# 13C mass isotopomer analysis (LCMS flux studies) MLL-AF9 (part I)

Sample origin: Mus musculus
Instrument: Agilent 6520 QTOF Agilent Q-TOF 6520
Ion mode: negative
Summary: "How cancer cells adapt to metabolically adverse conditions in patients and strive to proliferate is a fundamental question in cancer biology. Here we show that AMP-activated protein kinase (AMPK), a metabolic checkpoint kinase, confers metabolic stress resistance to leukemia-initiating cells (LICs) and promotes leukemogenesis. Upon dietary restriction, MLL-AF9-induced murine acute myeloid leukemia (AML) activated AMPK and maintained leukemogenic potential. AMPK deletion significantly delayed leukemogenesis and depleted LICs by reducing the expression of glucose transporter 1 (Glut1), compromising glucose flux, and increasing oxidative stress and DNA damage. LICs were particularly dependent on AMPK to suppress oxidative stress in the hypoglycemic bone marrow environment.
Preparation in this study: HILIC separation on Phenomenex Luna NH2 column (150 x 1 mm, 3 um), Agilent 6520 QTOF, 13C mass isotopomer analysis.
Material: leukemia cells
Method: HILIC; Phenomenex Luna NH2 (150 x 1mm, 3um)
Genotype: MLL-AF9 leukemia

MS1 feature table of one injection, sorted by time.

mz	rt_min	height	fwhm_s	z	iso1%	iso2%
227.199	7.94	1.5e3	44	-	-	-
729.541	7.94	1.4e3	36	-	-	-
739.538	7.95	4.3e3	10	-	-	-
873.560	7.95	1.5e3	10	-	-	-
210.930	7.95	1.4e3	16	-	-	-
515.152	7.97	2.1e3	34	-	-	-
274.051	7.97	1.7e3	60	-	-	-
912.569	7.99	2.9e3	75	-	-	-
701.514	7.99	2.1e3	66	-	-	-
763.516	7.99	1.3e3	26	-	-	-
677.463	8.00	4.1e3	48	-	-	-
631.505	8.00	1.6e3	32	-	-	-
198.954	8.00	1.5e3	30	-	-	-
812.539	8.02	2.7e3	95	1	49	-
740.532	8.02	1.8e3	17	-	-	-
286.917	8.02	1.2e3	7	-	-	-
283.263	8.04	4.4e3	17	-	-	-
217.119	8.04	2.4e3	25	-	-	-
847.621	8.04	2.3e3	32	-	-	-
727.994	8.04	1.9e3	3	-	-	-
345.092	8.04	1.8e3	10	-	-	-
141.016	8.04	1.5e3	5	-	-	-
293.175	8.04	1.5e3	12	-	-	-
581.073	8.04	1.4e3	52	-	-	-
256.234	8.04	1.4e3	20	-	-	-
251.103	8.05	3.7e3	31	1	19	-
750.546	8.05	3.6e3	91	-	-	-
258.919	8.05	3.1e3	22	-	-	-
755.536	8.05	3.0e3	62	-	-	-
831.576	8.05	1.8e3	106	-	-	-
756.513	8.05	1.3e3	28	-	-	-
329.091	8.07	1.5e3	23	-	-	-
718.457	8.09	2.6e3	36	1	65	-
838.542	8.09	2.3e3	34	-	-	-
647.467	8.09	2.3e3	45	-	-	-
620.454	8.09	1.7e3	41	-	-	-
845.589	8.09	1.4e3	19	-	-	-
312.907	8.09	1.3e3	31	-	-	-
702.539	8.10	2.0e3	105	-	-	-
853.591	8.10	1.5e3	12	-	-	-
